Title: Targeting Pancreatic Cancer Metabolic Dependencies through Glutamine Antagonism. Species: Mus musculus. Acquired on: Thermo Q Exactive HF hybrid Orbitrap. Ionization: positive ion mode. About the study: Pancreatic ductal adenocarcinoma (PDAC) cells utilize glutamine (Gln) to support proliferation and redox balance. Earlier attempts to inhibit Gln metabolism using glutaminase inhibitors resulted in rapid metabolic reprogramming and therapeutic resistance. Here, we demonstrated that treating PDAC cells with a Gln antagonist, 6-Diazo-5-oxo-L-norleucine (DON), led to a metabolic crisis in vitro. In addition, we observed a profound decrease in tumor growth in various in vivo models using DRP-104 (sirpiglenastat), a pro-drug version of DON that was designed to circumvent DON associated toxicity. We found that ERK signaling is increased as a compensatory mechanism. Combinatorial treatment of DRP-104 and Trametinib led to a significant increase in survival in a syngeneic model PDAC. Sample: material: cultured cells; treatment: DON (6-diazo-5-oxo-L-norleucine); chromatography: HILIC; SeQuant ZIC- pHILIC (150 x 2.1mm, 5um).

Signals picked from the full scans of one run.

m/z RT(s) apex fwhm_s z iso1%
91.095 8 1.3e6 6 - -
233.915 15 5.5e5 7 - -
235.913 15 5.0e5 7 - -
114.092 16 1.2e6 60 1 3
123.055 16 7.5e5 16 - -
163.133 18 3.6e5 20 1 4
213.098 24 1.1e6 12 - -
213.098 43 1.4e6 19 - -
213.098 47 1.5e6 12 - -
213.098 59 1.5e6 9 - -
213.098 78 1.4e6 13 - -
168.069 84 1.2e6 109 - -
213.098 85 1.5e6 13 - -
213.098 102 1.5e6 11 - -
250.051 102 1.1e6 113 - -
146.980 104 2.5e6 127 - -
213.098 107 1.5e6 21 - -
445.164 116 6.8e5 109 - -
234.077 118 5.0e6 113 1 7
212.095 128 3.6e7 70 1 8
339.289 131 3.3e6 10 1 17
184.073 133 2.5e6 5 - -
627.533 133 8.7e5 12 1 43
603.533 133 8.3e5 12 1 39
790.557 133 8.2e5 12 1 43
629.549 133 5.5e5 14 1 47
313.273 133 3.5e5 20 1 19
577.517 133 3.1e5 12 1 44
788.542 133 3.1e5 14 1 50
904.588 135 4.8e5 12 1 41
369.351 135 4.4e5 37 1 31
762.527 135 4.1e5 12 1 39
311.257 135 4.0e5 14 1 24
625.517 135 3.8e5 14 1 47
760.584 136 3.0e7 58 1 45
746.604 136 1.7e7 47 1 40
787.603 136 8.7e6 54 1 68
772.620 136 7.8e6 47 1 41
718.573 136 6.8e6 47 1 36
744.589 136 6.0e6 48 1 43
784.583 136 2.6e6 47 - -
706.537 136 2.2e6 47 1 41
770.604 136 2.1e6 54 1 50
703.573 136 1.9e6 45 1 37
814.630 136 1.6e6 150 1 52
734.564 136 1.6e6 47 1 38
768.588 136 1.2e6 45 1 48
794.603 136 1.0e6 45 - -
692.557 136 9.5e5 47 - -
794.625 136 7.7e5 173 1 49
774.598 136 5.3e5 47 - -
732.586 136 5.3e5 55 - -
813.618 136 4.7e5 47 - -
800.650 136 4.2e5 36 - -
766.594 136 4.0e5 45 - -
121.980 136 3.4e5 8 - -
836.614 136 3.3e5 33 1 45
504.322 138 6.3e5 14 1 32
125.000 138 5.9e5 35 - -
809.586 138 5.9e5 38 - -
391.284 140 2.1e7 16 1 25
472.112 140 6.3e5 20 1 20
371.100 140 3.3e5 12 - -
167.034 140 3.0e5 18 - -
628.193 140 3.0e5 14 - -
149.023 142 1.3e7 18 1 7
279.159 142 9.3e5 20 1 15
190.050 142 8.4e5 16 - -
121.028 142 3.9e5 14 - -
371.315 142 3.4e5 16 - -
184.073 145 4.8e6 53 1 5
820.640 145 6.7e5 111 1 56
790.621 145 5.4e5 40 - -
308.043 145 4.3e5 20 - -
78.055 145 3.2e5 16 - -
786.599 147 2.0e7 58 - -
732.553 147 1.9e7 44 1 37
758.568 147 1.6e7 44 1 41
338.341 147 1.1e7 29 1 18
419.372 147 5.1e6 29 1 21
436.399 147 4.2e6 29 1 21
730.537 147 2.9e6 33 1 45
704.521 147 2.9e6 33 1 41
312.325 147 2.9e6 27 1 17
782.568 147 1.4e6 35 1 45
324.325 147 1.2e6 27 1 24
746.568 147 1.2e6 54 1 45
810.598 147 1.1e6 47 1 58
808.583 147 1.1e6 36 - -
716.557 147 1.1e6 47 - -
452.321 147 1.1e6 22 1 28
812.614 147 9.1e5 57 - -
756.552 147 9.1e5 35 1 54
678.505 147 8.4e5 36 1 37
401.340 147 6.1e5 29 1 32
336.325 147 5.8e5 37 1 33
690.541 147 5.8e5 45 - -
718.537 147 5.8e5 44 - -
792.610 147 5.5e5 45 1 42
724.526 147 5.3e5 52 1 42
663.452 147 5.2e5 25 - -
361.330 147 5.0e5 30 - -
352.357 147 4.6e5 27 1 31
795.607 147 4.6e5 40 - -
701.557 147 4.3e5 27 1 50
763.593 147 4.2e5 63 - -
780.552 147 3.7e5 29 1 51
693.560 147 3.6e5 51 - -
792.587 147 3.5e5 33 1 66
806.567 147 3.4e5 33 - -
122.002 147 3.4e5 8 - -
832.583 147 3.1e5 29 1 63
680.478 147 3.0e5 25 1 55
417.357 149 1.2e7 33 1 22
434.383 149 1.1e7 32 1 20
785.587 149 1.2e6 45 - -
772.584 149 8.3e5 45 - -
439.338 149 6.2e5 46 1 22
742.573 149 6.1e5 45 1 49
798.635 149 4.1e5 53 - -
432.367 149 3.8e5 29 1 28
422.383 149 3.7e5 32 - -
750.541 149 3.7e5 45 1 51
353.304 149 3.2e5 27 1 30
766.572 149 3.1e5 33 1 42
310.310 149 3.1e5 36 1 24
775.603 149 3.1e5 54 1 26
121.982 149 2.9e5 12 - -
405.356 150 4.4e5 40 1 19
121.981 150 4.4e5 6 - -
121.958 150 3.5e5 11 - -
78.079 150 2.9e5 23 - -
744.553 152 5.9e5 45 1 41
717.560 152 4.7e5 52 - -
391.341 154 2.7e7 37 1 22
408.368 154 1.7e7 37 1 21
284.294 154 6.6e6 34 1 15
376.259 154 3.5e6 29 1 20
377.325 154 5.3e5 32 1 21
394.352 154 4.1e5 31 1 24
343.320 154 3.9e5 39 1 21
752.557 154 3.0e5 64 1 56
393.285 156 6.0e6 27 1 17
389.325 156 1.6e6 32 1 21
406.352 156 1.5e6 36 1 24
413.323 156 1.2e6 51 1 24
773.588 156 4.0e5 48 - -
121.979 158 3.7e5 15 - -
811.665 158 3.4e5 212 - -
363.310 160 1.8e6 31 1 20
465.377 160 5.4e5 36 - -
98.984 160 3.6e5 50 - -
380.336 162 7.8e5 31 1 20
524.297 162 4.0e5 32 1 37
122.003 162 3.0e5 28 - -
327.007 162 3.0e5 24 - -
177.054 164 3.3e6 15 1 7
256.263 164 6.4e5 30 1 16
223.096 166 7.7e5 17 1 14
526.313 166 3.2e5 34 - -
276.138 172 5.2e5 12 - -
158.154 172 3.4e5 16 - -
335.211 172 3.0e5 14 - -
522.354 173 4.6e6 38 1 22
524.370 173 1.8e6 45 1 26
228.196 173 8.1e5 26 - -
272.131 173 8.0e5 12 1 13
309.226 173 6.4e5 16 1 21
207.159 173 5.7e5 13 - -
331.204 173 4.9e5 14 1 25
550.385 173 3.7e5 48 - -
464.312 173 3.6e5 36 - -
496.339 174 6.4e6 35 1 20
494.323 174 1.1e6 29 1 26
508.375 174 1.0e6 41 1 30
480.343 174 3.4e5 29 1 29
149.060 174 3.3e5 13 - -
251.185 176 9.6e5 13 1 13
438.297 176 6.5e5 35 1 26
480.307 176 4.3e5 34 - -
482.359 181 1.9e6 34 1 29
482.323 181 3.1e5 43 - -
510.391 182 3.5e5 49 1 31
183.101 183 3.8e5 11 - -
239.030 183 3.7e5 17 - -
226.180 185 1.3e6 12 1 11
171.149 185 5.4e5 15 - -
244.190 185 4.1e5 12 1 16
468.307 186 6.1e5 27 1 23
193.143 189 6.1e5 10 1 9
344.227 190 3.7e5 10 1 17
156.138 194 5.0e6 10 1 6
283.174 195 5.5e5 9 1 11
300.201 195 5.5e5 9 1 12
239.148 197 1.8e6 7 1 8
167.107 197 4.0e5 8 - -
265.164 197 3.4e5 6 - -
192.159 199 3.4e5 10 - -
176.074 199 3.0e5 6 - -
195.123 200 5.6e5 15 1 7
